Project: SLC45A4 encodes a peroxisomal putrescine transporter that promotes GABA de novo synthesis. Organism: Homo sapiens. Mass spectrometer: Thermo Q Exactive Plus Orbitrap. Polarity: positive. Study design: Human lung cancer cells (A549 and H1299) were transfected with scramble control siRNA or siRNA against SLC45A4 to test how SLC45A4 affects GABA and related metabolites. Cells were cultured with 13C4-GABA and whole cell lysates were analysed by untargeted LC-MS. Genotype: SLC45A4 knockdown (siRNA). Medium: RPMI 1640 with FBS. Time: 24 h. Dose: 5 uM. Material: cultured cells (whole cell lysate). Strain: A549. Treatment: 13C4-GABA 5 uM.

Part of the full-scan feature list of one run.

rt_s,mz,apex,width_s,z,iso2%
437,149.060,1.6e5,100,-,-
437,200.128,5.6e4,524,-,-
437,432.387,4.0e4,30,-,-
437,229.199,3.6e4,45,-,-
438,164.029,5.5e4,20,-,-
438,184.889,4.5e4,16,-,-
438,198.185,4.4e4,131,-,-
438,332.149,1.7e5,353,-,-
438,149.013,3.6e4,39,-,-
438,329.243,3.4e4,46,-,-
438,284.185,1.8e5,88,-,-
438,244.190,9.9e4,107,-,-
438,389.214,5.4e4,62,-,-
438,278.955,3.0e4,9,-,-
439,226.180,1.3e5,108,-,-
440,277.128,2.2e5,343,-,-
440,188.092,3.5e4,54,-,-
440,115.076,3.0e4,40,-,-
440,200.201,1.1e5,110,-,-
441,147.080,4.2e4,41,-,-
441,333.152,3.7e4,117,-,-
441,234.170,3.0e4,36,-,-
441,247.057,8.2e4,7,-,-
441,269.039,3.4e4,7,-,-
442,347.021,3.5e4,22,-,-
442,252.144,3.4e4,42,-,-
442,142.123,3.0e4,36,-,-
442,89.071,1.1e5,52,-,-
442,120.056,4.0e4,47,-,-
443,162.907,1.0e5,39,-,-
443,157.049,3.8e4,107,-,-
443,80.948,3.4e4,38,-,-
444,265.018,1.1e5,23,-,-
445,280.996,2.2e5,22,-,-
445,196.619,1.6e5,10,2,-
445,168.656,7.7e4,8,-,-
445,362.999,6.3e4,19,-,-
445,123.085,4.2e4,17,-,-
445,315.044,3.8e4,11,-,-
445,320.988,4.1e4,21,-,-
445,228.971,3.7e4,18,-,-
445,359.019,3.4e4,17,-,-
446,239.665,8.7e4,10,-,-
446,175.119,1.2e5,14,-,-
446,224.042,8.9e4,19,-,-
446,225.109,4.2e4,19,-,-
446,223.024,3.7e4,8,-,-
446,245.002,3.5e4,13,-,-
446,374.996,3.1e4,19,-,-
446,123.007,2.6e5,15,-,-
446,183.015,1.7e5,19,-,-
446,195.624,1.3e5,10,-,-
446,205.010,1.1e5,14,-,-
446,219.174,7.5e4,43,-,-
446,181.133,3.5e4,45,-,-
446,78.040,3.0e4,14,-,-
447,76.040,9.6e4,14,-,-
447,198.993,7.9e4,15,-,-
447,154.645,6.5e4,8,-,-
447,283.033,7.9e4,11,-,-
447,399.177,5.1e4,18,-,-
447,397.165,4.4e4,16,-,-
448,240.019,1.7e5,16,-,-
448,299.010,8.5e4,12,-,-
448,283.970,4.2e4,21,-,-
448,381.013,3.8e4,7,-,-
448,202.060,3.2e4,9,-,-
448,205.068,3.6e4,13,-,-
448,118.065,3.5e4,114,-,-
448,478.323,3.0e4,13,-,-
449,107.967,1.5e5,39,-,-
450,72.045,3.2e4,10,-,-
450,450.269,3.2e4,9,-,-
451,210.005,5.1e4,9,-,-
451,216.022,4.5e4,8,-,-
451,229.049,5.5e4,11,-,-
451,310.022,3.6e4,8,-,-
452,292.008,7.3e4,11,-,-
452,235.054,3.6e4,9,-,-
452,134.019,4.6e4,9,-,-
453,251.031,9.0e4,10,-,-
453,173.092,3.4e4,12,-,-
453,188.023,4.5e4,9,-,-
459,224.979,4.4e4,30,-,-
459,341.005,4.0e4,14,-,-
459,278.955,3.1e4,14,-,-
460,184.003,4.3e4,25,-,-
461,356.982,4.8e4,23,-,-
461,136.078,2.6e5,2,-,-
461,265.956,4.4e4,11,-,-
462,247.004,1.3e5,12,-,-
463,338.967,4.6e4,9,-,-
463,167.106,3.8e4,47,-,-
464,97.076,3.1e4,43,-,-
464,86.061,2.6e5,2,-,-
464,174.103,4.0e4,15,-,-
464,229.154,3.4e4,10,-,-
465,280.068,7.5e4,8,-,-
465,340.077,4.6e4,7,-,-
465,220.047,3.5e4,6,-,-
465,356.054,1.0e5,7,-,-
465,273.045,4.9e4,28,-,-
465,283.043,3.7e4,5,-,-
465,196.619,4.7e4,13,-,-
465,267.026,3.5e4,9,-,-
466,258.074,1.2e5,29,-,-
467,89.076,1.6e5,2,-,-
467,362.225,1.1e5,96,-,-
467,223.096,4.3e4,44,-,-
467,406.131,1.0e5,10,-,-
467,195.624,1.0e5,18,-,-
467,360.099,4.4e4,16,-,-
467,408.285,3.1e4,3,-,-
468,197.059,2.1e5,19,-,-
468,328.159,4.4e4,15,-,-
468,226.049,3.1e4,7,-,-
468,449.127,5.4e4,17,-,-
468,513.194,5.4e4,11,-,-
468,454.662,4.1e4,6,-,-
468,278.131,3.6e4,48,-,-
468,229.067,3.4e4,9,-,-
469,351.147,1.3e5,15,-,-
469,191.040,1.2e5,18,-,-
469,274.101,7.8e4,21,-,-
469,381.253,5.9e4,102,-,-
469,530.200,4.8e4,9,-,-
469,391.233,3.9e4,10,-,-
469,352.305,3.3e4,117,-,-
469,368.128,3.0e4,3,-,-
469,185.032,2.2e5,13,-,-
469,151.048,5.4e4,10,-,-
469,526.236,4.9e4,11,-,-
469,171.076,4.5e4,14,-,-
469,208.169,4.0e4,110,-,-
469,174.080,3.9e4,14,-,-
469,114.055,3.4e4,9,-,-
469,367.237,3.4e4,30,-,-
469,90.071,7.4e4,12,-,-
469,166.086,5.4e4,804,-,-
469,148.073,5.0e4,14,-,-
469,293.195,4.0e4,111,-,-
469,205.129,4.0e4,7,-,-
469,454.159,3.9e4,7,-,-
469,710.252,3.8e4,10,-,-
469,110.088,3.6e4,8,-,-
469,299.125,3.5e4,9,-,-
469,342.238,3.3e4,13,-,-
469,344.227,3.2e4,38,-,-
469,194.056,2.0e5,13,-,-
469,344.136,1.5e5,13,-,-
469,178.088,1.2e5,11,-,-
469,288.289,9.7e4,345,-,-
469,482.260,9.4e4,9,-,-
469,548.218,7.4e4,10,-,-
469,530.704,7.1e4,7,-,-
469,91.077,6.8e4,13,-,-
469,526.221,6.1e4,7,-,-
469,128.071,5.4e4,13,-,-
469,519.713,3.9e4,5,-,-
469,618.237,3.4e4,7,2,-
469,213.033,3.2e4,2,-,-
470,498.237,2.6e5,10,1,-
470,373.142,2.1e5,14,-,-
470,541.194,1.2e5,10,2,-
470,544.706,6.8e4,4,2,-
470,217.098,5.9e4,20,-,-
470,538.688,5.5e4,7,2,-
470,338.117,5.5e4,14,-,-
470,259.154,4.8e4,91,-,-
470,137.076,4.2e4,13,-,-
470,547.211,3.8e4,8,-,-
470,325.143,3.4e4,2,-,-
470,223.096,3.3e4,3,-,-
470,368.264,3.2e4,46,-,-
470,242.053,3.1e4,4,-,-
470,177.105,2.7e5,13,-,-
470,193.061,1.5e5,11,-,-
470,366.118,1.0e5,16,-,-
470,211.148,8.0e4,15,-,-
470,420.278,8.0e4,103,-,-
470,398.297,5.4e4,17,-,-
470,629.234,4.2e4,7,-,-
470,533.208,3.9e4,8,-,-
470,711.257,3.9e4,8,-,-
470,446.170,3.9e4,3,-,-
470,701.298,3.8e4,6,-,-
470,402.210,3.2e4,9,-,-
470,520.220,2.3e5,10,1,-
470,101.071,2.1e5,17,-,-
470,236.092,1.6e5,23,-,-
470,174.071,1.3e5,12,-,-
470,157.054,8.3e4,11,-,-
470,372.135,7.7e4,11,-,-
470,174.047,7.5e4,12,-,-
470,717.276,6.4e4,8,-,-
470,307.196,6.1e4,9,-,-
470,535.176,6.1e4,9,-,-
470,335.181,5.5e4,100,-,-
470,388.341,4.8e4,99,-,-
470,716.269,4.5e4,9,-,-
470,527.695,4.3e4,5,-,-
470,626.226,3.9e4,2,-,-
470,540.188,3.7e4,7,-,-
470,451.085,3.6e4,12,-,-
470,251.063,3.5e4,26,-,-
471,519.213,1.1e5,10,-,-
471,322.152,1.0e5,10,-,-
471,168.656,9.4e4,10,-,-
471,105.068,7.1e4,8,-,-
471,504.241,6.8e4,9,-,-
471,533.712,6.1e4,9,2,-
471,154.645,6.0e4,15,-,-
471,80.050,5.6e4,14,-,-
471,536.183,5.2e4,9,-,-
471,336.310,3.9e4,86,-,-
471,457.671,3.7e4,5,-,-
471,159.063,3.1e4,3,-,-
471,350.153,1.5e5,10,-,-
471,73.048,8.2e4,9,-,-
471,531.207,7.7e4,6,-,-
471,481.253,4.4e4,7,-,-
471,251.047,4.1e4,32,-,-
471,468.298,4.0e4,9,-,-
471,193.049,4.0e4,13,-,-
471,695.282,3.8e4,6,-,-
471,98.060,3.2e4,4,-,-
471,133.101,3.2e4,43,-,-
471,157.109,3.2e4,13,-,-
471,193.136,3.1e4,5,-,-
471,330.167,3.0e4,4,-,-
471,190.045,2.9e4,3,-,-
471,157.067,1.2e5,12,-,-
471,497.231,1.1e5,9,-,-
471,213.204,9.9e4,7,-,-
471,159.076,5.5e4,14,-,-
471,295.112,5.3e4,9,-,-
471,164.078,5.1e4,109,-,-
471,523.222,4.6e4,5,-,-
471,180.159,3.7e4,46,-,-
471,445.383,3.7e4,102,-,-
471,306.190,3.6e4,6,-,-
471,265.149,3.6e4,7,-,-
471,273.167,3.3e4,2,-,-
472,152.098,1.5e5,15,-,-
472,214.039,1.3e5,18,-,-
472,106.078,4.9e4,9,-,-
472,464.285,4.5e4,11,-,-
472,628.731,3.0e4,2,-,-
472,328.171,2.3e5,10,-,-
472,154.162,6.1e4,5,-,-
472,525.230,3.7e4,5,-,-
472,522.719,3.6e4,7,-,-
472,542.201,1.9e5,11,-,-
472,491.211,6.6e4,8,-,-
472,232.069,5.4e4,23,-,-
472,235.086,3.4e4,21,-,-
472,139.988,3.0e4,4,-,-
473,367.125,2.1e5,17,-,-
473,135.081,1.2e5,15,-,-
473,330.181,7.6e4,9,-,-
473,350.141,5.0e4,15,-,-
473,109.081,4.4e4,8,-,-
473,306.263,3.5e4,43,-,-
473,140.107,3.4e4,8,-,-
473,184.133,3.0e4,6,-,-
473,478.323,1.1e5,17,-,-
473,172.133,3.0e4,4,-,-
473,252.069,2.0e5,27,-,-
473,175.119,1.1e5,24,-,-
473,464.307,6.5e4,16,-,-
473,286.248,3.8e4,110,-,-
473,543.203,3.3e4,10,-,-
473,142.086,3.1e4,60,-,-
474,329.165,1.2e5,13,-,-
474,238.201,1.1e5,217,-,-
474,344.157,5.4e4,111,-,-
474,224.128,5.0e4,55,-,-
474,203.091,3.8e4,104,-,-
474,237.196,3.4e4,54,-,-
474,205.129,3.3e4,7,-,-
474,122.101,3.2e4,8,-,-
474,124.112,3.1e4,64,-,-
474,241.154,3.0e4,12,-,-
475,232.079,3.7e4,18,-,-
475,90.055,1.1e5,54,-,-
475,154.042,4.8e4,10,-,-
475,147.121,3.7e4,16,-,-
476,239.665,3.0e4,5,-,-
476,172.112,3.0e4,51,-,-
476,278.131,3.0e4,47,-,-
476,368.128,3.2e4,8,-,-
477,365.104,5.1e4,21,-,-
477,169.133,3.3e4,110,-,-
477,338.070,3.8e4,7,-,-
478,360.051,4.0e4,10,-,-
478,97.076,3.2e4,3,-,-
478,158.117,3.1e4,797,-,-
480,366.068,4.5e4,10,-,-
480,252.180,3.8e4,109,-,-
480,164.115,3.6e4,9,-,-
480,215.157,3.0e4,40,-,-
481,190.992,1.1e5,12,-,-
481,301.098,4.0e4,13,-,-
481,267.026,3.0e4,19,-,-
481,184.133,3.0e4,48,-,-
481,92.047,4.5e4,19,-,-
481,286.201,3.0e4,4,-,-
482,310.222,5.6e4,110,-,-
482,323.080,4.9e4,14,-,-
482,301.212,3.3e4,55,-,-
483,134.066,9.9e4,2,-,-
485,257.099,3.2e4,32,-,-
485,106.050,1.5e5,19,-,-
485,340.077,3.5e4,28,-,-
486,230.007,5.6e4,24,-,-
486,324.102,3.3e4,13,-,-
487,155.042,1.2e5,15,-,-
487,391.233,3.0e4,16,-,-
488,154.021,7.1e4,18,-,-
488,87.056,9.5e4,11,-,-
488,214.029,3.2e4,21,-,-
490,208.990,3.1e4,82,-,-
491,162.907,5.5e4,29,-,-
493,107.967,7.6e4,30,-,-
493,177.024,1.3e5,19,-,-
493,208.025,5.8e4,34,-,-
494,312.009,3.4e4,22,-,-
494,128.954,2.0e5,45,-,-
496,335.013,3.2e4,21,-,-
496,212.034,4.8e4,21,-,-
496,144.927,3.6e4,44,-,-
497,160.133,1.2e5,10,-,-
498,401.206,9.9e4,104,1,-
498,253.010,6.5e4,23,-,-
498,265.955,4.6e4,40,-,-
498,225.029,3.3e4,42,-,-
498,373.175,4.1e4,92,-,-
498,215.051,3.3e4,25,-,-
498,231.029,4.2e4,25,-,-
502,104.107,1.2e5,77,-,-
502,280.091,4.1e4,6,-,-
503,184.003,5.3e4,45,-,-
504,133.101,3.3e4,59,-,-
504,224.979,5.1e4,41,-,-
505,197.992,3.2e4,33,-,-
505,186.995,3.8e4,45,-,-
507,322.005,3.3e4,31,-,-
508,279.919,4.5e4,37,-,-
508,280.953,4.2e4,38,-,-
509,178.122,4.7e4,117,-,-
509,247.004,1.6e5,39,1,-
509,404.993,5.7e4,20,-,-
509,480.979,3.7e4,14,-,-
509,237.978,3.1e4,34,-,-
510,213.970,3.4e4,32,-,-
510,206.027,1.6e5,41,-,-
510,420.970,1.1e5,30,-,-
511,338.967,2.6e5,29,-,-
511,282.932,3.9e4,23,-,-
511,240.002,3.4e4,28,-,-
511,378.960,3.2e4,18,-,-
511,344.984,8.3e4,35,-,-
511,302.973,6.1e4,37,-,-
511,263.984,3.6e4,36,-,-
511,239.019,6.8e4,33,-,-
512,296.957,3.5e4,29,-,-
512,322.989,8.1e4,30,-,-
513,364.016,5.8e4,29,-,-
513,278.955,4.8e4,32,-,-
513,167.055,3.2e4,35,-,-
513,280.979,3.3e4,34,-,-
514,323.039,4.7e4,25,-,-
515,320.065,1.1e5,7,-,-
515,92.071,7.6e4,167,-,-
515,339.059,6.1e4,7,-,-
515,386.278,3.8e4,12,-,-
515,142.035,1.0e5,71,-,-
515,190.071,9.4e4,5,-,-
515,391.233,4.4e4,9,-,-
515,282.013,3.4e4,27,-,-
516,279.038,1.1e5,7,-,-
516,216.063,9.0e4,6,-,-
516,263.061,8.1e4,7,-,-
516,203.052,6.4e4,5,-,-
516,209.090,1.5e5,6,-,-
516,367.079,1.4e5,9,-,-
516,361.041,6.2e4,8,-,-
516,291.080,4.1e4,8,-,-
517,189.087,9.5e4,7,-,-
517,326.102,2.2e5,7,1,-
517,269.098,1.8e5,7,1,13
517,345.097,1.4e5,7,-,-
517,443.065,3.0e4,7,-,-
518,285.076,2.2e5,7,1,-
518,384.207,3.2e4,17,-,-
518,189.179,6.0e4,37,-,-
519,185.046,3.4e4,65,-,-
520,227.069,3.5e4,36,-,-
520,251.069,1.5e5,7,-,-
520,202.056,7.7e4,60,-,-
